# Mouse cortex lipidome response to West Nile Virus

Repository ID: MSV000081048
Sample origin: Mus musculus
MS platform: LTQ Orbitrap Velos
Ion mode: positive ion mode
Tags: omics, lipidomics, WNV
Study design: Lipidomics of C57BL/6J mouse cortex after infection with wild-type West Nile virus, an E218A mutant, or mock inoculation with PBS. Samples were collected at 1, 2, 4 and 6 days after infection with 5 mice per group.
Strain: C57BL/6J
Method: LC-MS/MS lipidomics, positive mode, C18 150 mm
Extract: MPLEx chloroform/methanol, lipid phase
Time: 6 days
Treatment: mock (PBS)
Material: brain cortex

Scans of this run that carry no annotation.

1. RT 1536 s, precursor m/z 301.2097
100.110:2 167.153:2 189.162:2 215.116:2 240.231:7 257.906:2 269.839:2 301.211:100

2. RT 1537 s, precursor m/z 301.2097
121.007:15 145.186:20 149.095:27 173.018:16 177.212:26 187.195:54 201.064:43 216.038:27 217.276:31 228.122:26 230.184:16 240.186:76 240.880:23 245.078:8 255.227:100 271.181:10 283.186:77 284.189:69

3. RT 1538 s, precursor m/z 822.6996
172.103:2 280.334:2 363.135:1 400.832:2 416.255:4 433.368:100 434.200:4 435.319:3 449.370:2 450.404:2 451.424:16 466.102:2 510.207:2 542.350:1 548.440:1 614.562:2 637.574:2 640.515:1 666.836:1 681.604:3 682.609:1 724.586:3 728.670:4 735.492:2 736.217:1 737.694:4 743.811:1 746.665:31 760.255:1 763.079:3 764.534:10 765.382:1 770.609:2 790.410:2 792.372:1 804.599:13

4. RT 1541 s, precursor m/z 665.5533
341.184:1 393.177:1 483.708:1 507.291:1 513.547:1 525.465:5 539.223:3 580.414:2 583.376:1 595.331:54 596.382:3 609.269:100 610.284:14 618.711:2 622.425:2 638.411:3 647.340:2 648.770:1

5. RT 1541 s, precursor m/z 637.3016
147.116:2 239.046:1 295.108:1 337.022:8 353.186:1 393.085:16 469.116:5 525.179:44 581.240:100 637.300:11

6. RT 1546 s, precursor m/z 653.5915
215.068:8 227.119:41 283.337:7 324.250:6 342.359:6 347.890:8 355.255:10 370.421:10 371.147:10 374.237:10 385.265:12 386.157:9 387.357:23 397.362:100 398.410:7 409.346:9 416.425:5 447.434:5 450.025:6 483.430:6 510.427:15 536.220:6 555.478:13 566.283:14 568.220:21 580.303:6 581.432:12 591.281:8 592.015:5 593.422:7 596.369:17 597.290:16 608.111:10 610.464:13 615.579:13 635.375:39

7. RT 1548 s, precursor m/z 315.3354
105.096:3 109.089:8 111.111:3 135.163:3 137.100:4 149.187:5 175.003:14 181.169:2 185.070:5 187.073:10 200.969:5 203.201:2 204.091:4 205.213:6 207.156:15 208.264:3 213.027:7 217.114:2 219.267:6 221.169:3 230.209:4 233.132:3 240.251:4 241.113:15 242.163:6 243.203:6 245.212:2 255.301:5 266.157:3 273.057:15 279.130:2 281.101:4 284.169:6 297.323:100 298.171:26 299.174:5

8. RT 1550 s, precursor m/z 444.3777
137.154:4 176.925:3 259.228:3 289.158:5 292.302:7 301.072:7 302.183:16 304.355:4 311.312:13 312.350:3 314.248:10 315.771:12 325.337:3 326.202:9 338.131:6 339.264:3 342.759:3 353.723:6 359.707:10 365.347:3 371.322:4 376.355:6 381.342:35 384.429:10 385.251:5 386.267:6 389.439:5 391.300:8 392.223:3 399.353:100 409.293:12 414.426:3 418.260:6 426.283:15 427.355:46 429.146:29

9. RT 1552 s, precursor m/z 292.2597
109.135:2 138.166:2 149.132:5 151.167:6 152.085:4 154.115:7 156.133:5 161.053:3 168.100:2 170.207:11 173.161:5 175.190:2 177.053:7 180.225:7 184.163:5 185.154:3 194.144:3 204.255:2 210.108:4 215.190:13 217.157:2 222.241:5 232.128:7 234.107:3 239.175:5 245.982:4 250.209:6 251.010:3 256.187:4 257.155:40 260.210:3 261.180:2 264.163:4 274.222:73 275.250:100 276.341:3

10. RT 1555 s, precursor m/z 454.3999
123.081:11 149.083:8 197.161:10 209.096:11 221.045:8 263.227:13 271.098:8 280.266:28 297.221:6 298.118:6 313.251:12 317.185:7 325.324:8 327.257:13 329.188:6 338.399:7 349.431:7 355.327:9 369.290:11 379.470:10 391.416:17 393.482:7 394.400:7 395.253:36 396.382:21 397.070:9 399.377:7 408.935:29 410.122:9 411.423:31 412.217:23 414.364:8 423.404:12 436.319:100 437.350:97 446.373:16

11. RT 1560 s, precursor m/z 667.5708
283.159:14 311.881:14 327.153:14 336.973:32 367.177:58 387.214:21 388.275:12 459.710:44 461.786:22 471.287:30 485.290:16 527.685:8 533.460:14 541.409:24 545.254:25 557.421:21 567.595:37 579.112:10 587.295:25 607.022:53 608.205:23 609.449:16 610.304:12 617.429:34 621.433:37 623.399:59 625.622:100 634.629:13 637.029:13 648.671:34 649.421:52 650.173:26 663.280:43

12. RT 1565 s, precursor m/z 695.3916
95.085:4 102.044:3 109.101:6 115.076:3 117.091:5 133.085:3 145.102:5 147.081:3 163.111:5 165.031:22 165.127:4 170.152:3 184.073:4 188.018:2 212.826:3 241.063:5 245.260:3 275.200:12 286.813:2 292.228:4 297.124:18 297.773:3 353.187:100 381.060:3 396.787:3 525.215:28 581.277:78 637.340:56 669.480:3
